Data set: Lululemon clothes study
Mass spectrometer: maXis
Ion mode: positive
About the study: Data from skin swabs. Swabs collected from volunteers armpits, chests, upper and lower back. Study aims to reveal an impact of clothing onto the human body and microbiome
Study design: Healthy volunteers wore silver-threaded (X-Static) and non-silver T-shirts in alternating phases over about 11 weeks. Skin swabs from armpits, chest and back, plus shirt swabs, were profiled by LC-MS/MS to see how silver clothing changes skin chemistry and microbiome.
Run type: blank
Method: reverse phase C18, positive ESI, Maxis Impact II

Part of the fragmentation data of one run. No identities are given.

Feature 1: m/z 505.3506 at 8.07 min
(505.3480 100)
(239.0055 17)
(239.0948 17)
(313.2807 16)
(150.0984 16)
(227.1311 15)
(267.1527 15)
(294.9377 15)
(223.1421 15)
(401.0533 14)
(253.1019 13)
(95.0857 13)
(222.2327 12)
(224.1398 12)
(418.1129 12)
(467.3818 12)
(469.3027 12)
(389.9328 12)

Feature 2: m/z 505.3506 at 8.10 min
(505.3510 100)
(95.0101 12)
(489.3186 10)
(268.1630 9)
(255.0257 9)
(313.2513 8)
(464.3722 8)
(503.3205 8)
(469.3420 7)
(175.1350 6)
(345.3063 6)
(169.0456 6)
(180.1033 6)
(236.1327 6)
(487.4438 6)
(418.4351 5)
(494.3224 5)
(249.1164 5)

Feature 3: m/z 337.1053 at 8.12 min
(337.1039 100)
(335.1796 11)
(321.2754 8)
(227.0657 7)
(278.2122 7)
(103.0789 6)
(333.9957 6)
(136.0837 5)
(275.1282 5)
(291.1612 5)
(335.4130 3)
(270.2906 2)

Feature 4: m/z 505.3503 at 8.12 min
(505.3491 100)
(173.1590 19)
(197.1359 19)
(333.2937 19)
(439.1605 19)
(115.1116 17)
(341.6824 16)
(503.3002 16)
(101.0730 15)
(267.1613 15)
(481.3587 15)
(167.0374 14)
(455.3705 14)
(180.0555 14)
(328.1258 14)
(223.1635 13)
(240.2331 13)
(143.1066 12)

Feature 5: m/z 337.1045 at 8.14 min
(337.1048 100)
(147.0863 10)
(335.2246 10)
(109.0653 10)
(151.0959 7)
(302.1472 7)
(335.1579 7)
(309.1137 6)
(175.1301 6)
(149.0564 5)
(335.0522 4)
(90.0379 2)

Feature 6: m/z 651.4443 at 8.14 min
(651.4431 100)
(337.1020 28)
(649.4327 27)
(190.0896 16)
(634.5316 14)
(311.2886 13)
(355.1420 13)
(235.1244 13)
(395.2082 13)
(463.3609 13)
(338.1222 12)
(119.0810 12)
(196.1167 12)
(140.1207 11)
(602.2358 11)
(352.3254 11)
(461.3311 11)
(99.0828 10)

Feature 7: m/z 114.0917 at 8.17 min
(114.0926 100)
(114.0756 21)
(113.0677 16)

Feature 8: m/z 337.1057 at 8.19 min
(337.1049 100)
(321.2823 9)
(133.0872 5)
(277.1434 5)
(335.2690 5)
(335.1867 5)
(321.2253 4)
(316.2477 3)
(176.0694 2)

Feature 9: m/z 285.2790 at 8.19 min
(285.2774 100)
(279.8998 29)
(124.0850 28)
(195.1750 27)
(210.1759 27)
(205.1995 24)
(98.1059 23)
(226.1153 23)
(97.1005 21)
(89.0616 20)
(235.8943 20)
(95.0820 19)
(187.1656 19)
(174.8665 18)
(202.8641 18)
(282.9052 18)
(171.1157 16)
(191.1755 16)

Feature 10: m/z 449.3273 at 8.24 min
(449.3247 100)
(446.2462 19)
(191.1426 18)
(165.1255 16)
(428.3812 16)
(413.3472 15)
(145.1053 14)
(211.1329 14)
(416.3040 14)
(447.3153 13)
(281.0028 12)
(239.1171 11)
(310.1404 11)
(424.9751 11)
(429.3627 11)
(415.1752 9)
(427.1208 9)
(447.0332 9)

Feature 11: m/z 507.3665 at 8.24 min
(507.3631 100)
(233.0799 32)
(187.0759 29)
(406.2921 26)
(141.0889 23)
(125.1010 22)
(190.1225 22)
(177.0990 22)
(491.3657 22)
(165.0922 21)
(278.1857 20)
(396.8343 20)
(377.6799 19)
(171.1445 19)
(211.1358 19)
(191.1454 16)
(423.2526 16)
(505.3465 16)

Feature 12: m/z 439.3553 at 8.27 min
(439.3568 100)
(379.1513 20)
(213.1571 20)
(111.1150 18)
(199.1484 17)
(251.1890 16)
(383.3217 15)
(187.0783 14)
(240.1864 13)
(163.1479 12)
(269.1880 12)
(221.1152 12)
(269.2109 11)
(273.2911 11)
(175.1482 11)
(421.3652 11)
(240.1247 10)
(420.7849 10)

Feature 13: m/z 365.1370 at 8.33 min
(365.1359 100)
(265.1561 27)
(363.1930 25)
(356.0779 21)
(353.1041 19)
(173.1621 17)
(151.0987 16)
(307.3243 16)
(349.2118 16)
(347.3127 14)

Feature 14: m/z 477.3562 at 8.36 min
(477.3563 100)
(193.1194 13)
(169.1031 11)
(211.1390 11)
(475.3424 11)
(409.4701 10)
(459.3322 10)
(172.0004 10)
(297.0702 10)
(397.1285 10)
(419.2395 10)
(117.0924 9)
(143.0974 9)
(167.0712 9)
(196.9686 9)
(347.2234 9)
(354.2649 8)
(443.3446 8)

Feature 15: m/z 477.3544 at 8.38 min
(477.3547 100)
(355.0972 11)
(166.0944 11)
(217.2153 11)
(363.1942 11)
(461.3187 10)
(223.1638 10)
(475.3895 9)
(385.2647 9)
(306.1345 8)
(307.0586 8)
(348.2332 8)
(167.1097 8)
(336.2199 8)
(249.0668 8)
(397.3545 8)
(223.0418 7)
(268.1638 7)

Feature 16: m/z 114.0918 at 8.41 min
(114.0921 100)
(113.0720 18)
(114.0771 17)
(114.4953 5)

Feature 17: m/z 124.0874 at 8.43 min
(124.0869 100)
(123.0910 15)
(123.9633 9)

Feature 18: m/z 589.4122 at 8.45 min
(589.4107 100)
(587.3970 28)
(355.0718 22)
(264.1617 21)
(550.4166 21)
(203.0720 20)
(473.2397 19)
(243.1317 19)
(299.1578 19)
(307.1864 19)
(334.1627 18)
(423.3276 18)
(287.2844 17)
(335.1765 17)
(569.4349 17)
(277.2142 17)
(586.4401 17)
(107.0885 15)

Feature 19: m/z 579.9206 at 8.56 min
(579.9272 100)
(115.1133 88)
(173.1526 74)
(101.0991 60)
(313.1957 39)
(571.9216 34)
(577.4187 28)
(119.0963 25)
(137.0940 24)
(231.1960 24)
(185.1281 23)
(175.1289 22)
(301.1996 21)
(574.7063 21)
(289.2374 20)
(323.2061 20)
(365.2934 20)
(578.4097 20)

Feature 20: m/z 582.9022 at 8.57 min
(582.9006 100)
(173.1523 50)
(337.1041 34)
(261.1433 32)
(263.0778 26)
(231.2079 26)
(465.3737 26)
(225.1524 23)
(572.3455 23)
(579.9058 23)
(572.4027 22)
(233.1894 21)
(312.2238 21)
(430.2753 21)
(365.0924 20)
(573.9093 20)
(81.0323 20)
(115.1148 20)

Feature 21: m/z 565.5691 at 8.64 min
(173.1539 100)
(326.3039 91)
(282.2787 90)
(310.3105 75)
(165.1716 47)
(219.1065 47)
(125.0609 44)
(195.1057 43)
(445.3296 41)
(563.4385 41)
(185.1226 39)
(247.0437 39)
(165.0897 38)
(95.0860 37)
(155.1075 37)
(211.1416 37)
(231.1926 37)
(282.2250 37)

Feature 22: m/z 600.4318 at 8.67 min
(173.1550 100)
(117.0909 81)
(115.1112 65)
(231.1983 41)
(175.1314 27)
(233.1717 27)
(116.1172 18)
(214.1562 15)
(487.3275 15)
(291.2151 14)
(272.1950 14)
(101.0972 14)
(307.2413 14)
(175.1645 13)
(308.2289 12)
(411.3580 11)
(249.2086 10)
(298.7441 10)

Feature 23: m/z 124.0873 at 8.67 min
(124.0878 100)
(123.0906 21)
(123.9611 10)
(124.0387 8)

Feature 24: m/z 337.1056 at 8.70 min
(337.1058 100)
(335.2821 7)
(183.0988 7)
(186.1266 7)
(157.1181 6)
(319.2835 6)
(335.0670 5)
(335.1873 5)
(335.2165 5)
(276.1668 4)
(334.0253 3)
(192.1436 3)

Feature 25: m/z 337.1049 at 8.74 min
(337.1066 100)
(203.1084 9)
(121.1063 7)
(193.1191 7)
(303.2387 6)
(335.1288 6)
(335.1835 6)
(247.0750 6)
(214.1560 5)
(257.2222 5)
(325.1315 4)
(319.1908 4)

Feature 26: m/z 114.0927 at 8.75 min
(114.0921 100)
(102.0122 19)

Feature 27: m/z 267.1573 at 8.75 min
(267.1604 100)
(209.1151 17)
(134.1002 13)
(173.0988 12)
(198.0710 11)
(123.0823 10)

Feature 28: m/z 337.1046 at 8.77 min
(337.1053 100)
(226.1281 15)
(335.1897 12)
(320.2527 9)
(233.2264 7)

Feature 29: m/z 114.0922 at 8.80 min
(114.0925 100)
(113.0721 13)

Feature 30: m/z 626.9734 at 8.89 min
(173.1543 100)
(115.1120 84)
(175.1338 69)
(233.1754 41)
(117.0921 39)
(214.1549 32)
(99.0824 27)
(231.1954 26)
(291.2132 22)
(234.1754 21)
(367.2643 20)
(191.1617 18)
(81.0326 17)
(135.0997 17)
(108.0879 16)
(101.0968 16)
(173.1943 15)
(174.1561 15)
